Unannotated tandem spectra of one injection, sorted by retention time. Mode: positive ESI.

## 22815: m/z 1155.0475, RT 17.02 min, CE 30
131.0927   999
214.0643   893
883.7455   849

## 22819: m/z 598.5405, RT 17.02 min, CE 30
70.0510   770
82.5561   781
85.0872   723
90.2037   999
204.4829   747
326.5386   741
390.6276   737

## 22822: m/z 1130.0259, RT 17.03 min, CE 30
145.0901   678
159.0652   712
173.0815   999
239.2432   672
275.3184   693
453.1504   680
1099.5806   832

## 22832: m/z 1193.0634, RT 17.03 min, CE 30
129.0194   824
192.9873   793
269.2904   797
276.3336   999

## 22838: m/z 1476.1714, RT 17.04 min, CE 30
184.0734   359
327.2903   453
617.5909   999

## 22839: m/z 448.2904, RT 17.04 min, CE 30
88.1116   999
206.8388   225
213.8271   252
269.0052   233

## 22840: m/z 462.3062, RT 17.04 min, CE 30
67.8955   470
72.9039   453
88.1120   999
97.9242   440
102.1278   713
145.1631   444
296.7889   478
388.6718   438

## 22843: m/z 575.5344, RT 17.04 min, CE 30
64.9761   349
85.0652   374
113.0596   999
114.0628   324
126.0251   301
173.0815   429
174.0830   337
285.8405   325

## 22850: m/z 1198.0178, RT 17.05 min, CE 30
450.0634   651
522.0843   546
643.5276   999
941.5804   691

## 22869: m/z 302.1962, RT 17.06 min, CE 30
56.7829   798
60.4088   809
64.8837   783
86.7192   863
96.5705   843
166.6814   904
201.3582   999

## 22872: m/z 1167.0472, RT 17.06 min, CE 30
278.2648   757
278.6623   781
327.4198   943
735.2618   999
1016.3179   839

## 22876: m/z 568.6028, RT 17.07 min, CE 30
71.3194   922
97.0921   899
111.8496   999
197.1084   883

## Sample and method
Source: Caenorhabditis elegans
Mass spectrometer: Thermo Orbitrap ID-X Tribrid
Genotype: wild type
Material: whole worms (day 1 adults)
Method: positive mode lipidomics, C18
Medium: NGM plates with OP50, 51 mM NaCl
Time: day 1 adult
Sample: sample source: C.Elegans tissue
Study: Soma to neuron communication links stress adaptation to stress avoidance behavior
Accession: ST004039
